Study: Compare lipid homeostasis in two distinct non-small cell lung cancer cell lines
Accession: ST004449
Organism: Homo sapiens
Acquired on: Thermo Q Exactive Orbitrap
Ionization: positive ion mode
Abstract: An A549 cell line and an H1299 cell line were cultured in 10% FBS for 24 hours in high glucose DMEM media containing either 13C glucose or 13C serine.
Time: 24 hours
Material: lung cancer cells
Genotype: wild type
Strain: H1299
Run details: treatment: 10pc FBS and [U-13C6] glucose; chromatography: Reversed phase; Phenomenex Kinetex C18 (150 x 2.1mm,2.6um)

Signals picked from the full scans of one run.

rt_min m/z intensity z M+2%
0.15 299.0769 1.6e6 1 -
0.33 399.2501 3.2e5 - -
0.62 399.2501 9.6e5 - -
1.15 399.2505 8.2e5 1 -
1.39 346.0651 3.3e5 1 -
1.39 327.0795 3.2e5 1 -
1.42 615.1654 8.3e5 1 30
1.43 613.1589 2.1e6 1 5
1.43 410.0258 9.9e5 1 -
1.43 621.1318 5.7e5 - -
1.43 476.1637 1.3e6 1 16
1.43 519.1265 3.9e5 1 24
1.43 312.0932 3.6e5 1 21
1.44 307.0838 1.7e6 2 -
1.44 312.1037 1.7e6 1 5
1.44 297.1385 3.7e5 - -
1.45 669.1326 3.6e5 - -
1.46 674.1493 9.7e5 - -
1.46 346.0465 8.5e5 1 11
1.46 294.0945 3.2e5 - -
1.47 337.1308 1.8e6 1 -
1.47 334.0859 5.8e5 - -
1.47 337.5780 3.6e5 - -
1.48 299.0789 3.6e5 1 -
1.50 635.1406 5.5e5 1 46
1.50 643.1137 4.8e5 1 17
1.51 665.0958 3.6e5 1 20
1.52 441.1756 3.9e5 1 -
1.54 338.0503 1.3e6 1 -
1.55 433.9921 7.2e5 - -
1.55 549.9094 6.1e5 - -
1.55 389.8788 3.9e5 - -
1.55 331.9202 3.9e5 - -
1.56 431.9952 2.1e6 - -
1.56 329.9232 5.7e5 - -
1.56 387.8817 4.1e5 - -
1.56 271.9645 2.1e6 - -
1.56 489.9538 1.2e6 - -
1.56 491.9512 7.2e5 - -
1.56 273.9713 6.9e5 - -
1.56 447.8374 5.0e5 - -
1.56 449.8346 3.1e5 - -
1.57 256.8209 2.8e6 - -
1.57 254.8237 2.1e6 - -
1.57 432.6933 1.5e6 - -
1.57 374.7346 1.2e6 - -
1.57 490.6519 1.1e6 - -
1.57 312.7819 7.4e5 - -
1.57 424.8715 5.0e5 - -
1.57 605.8712 4.6e5 - -
1.57 505.7962 3.7e5 - -
1.58 608.5662 6.0e5 - -
1.58 607.8678 5.7e5 - -
1.58 546.6135 5.5e5 - -
1.58 665.8262 4.8e5 - -
1.58 445.8403 4.4e5 - -
1.59 314.7790 1.2e6 - -
1.59 488.6549 9.4e5 - -
1.59 434.6902 7.5e5 - -
1.59 370.7406 7.4e5 - -
1.59 606.5691 6.2e5 - -
1.59 547.9125 5.6e5 - -
1.59 480.8330 3.7e5 - -
1.59 341.0604 3.7e5 - -
1.59 422.8744 3.6e5 - -
1.59 285.9026 3.2e5 - -
1.60 430.6963 1.7e6 - -
1.60 372.7376 1.6e6 - -
1.60 548.6105 7.2e5 - -
1.60 316.7761 7.2e5 - -
1.60 492.6489 7.2e5 - -
1.60 428.6992 7.1e5 - -
1.60 604.5720 5.4e5 - -
1.60 456.7377 4.3e5 - -
1.60 330.7530 3.8e5 - -
1.60 401.9125 3.4e5 - -
1.60 484.8271 3.2e5 - -
1.61 258.8175 1.5e6 - -
1.61 448.6673 8.4e5 - -
1.61 364.9158 7.0e5 - -
1.61 504.6289 6.7e5 - -
1.61 550.6077 6.5e5 - -
1.61 308.9543 5.7e5 - -
1.61 376.7317 5.4e5 - -
1.61 564.5846 5.3e5 - -
1.61 486.6579 4.7e5 - -
1.61 508.6231 4.6e5 - -
1.61 450.6643 4.3e5 - -
1.61 346.1314 3.8e5 - -
1.61 620.5460 3.5e5 - -
1.61 596.6994 3.4e5 - -
1.61 260.8146 3.3e5 - -
1.62 506.6261 7.2e5 - -
1.62 366.9130 6.9e5 - -
1.62 273.9616 6.8e5 - -
1.62 482.8301 4.8e5 - -
1.62 566.5817 4.0e5 - -
1.63 272.7944 9.5e5 - -
1.63 280.8649 8.9e5 - -
1.63 306.9572 8.1e5 - -
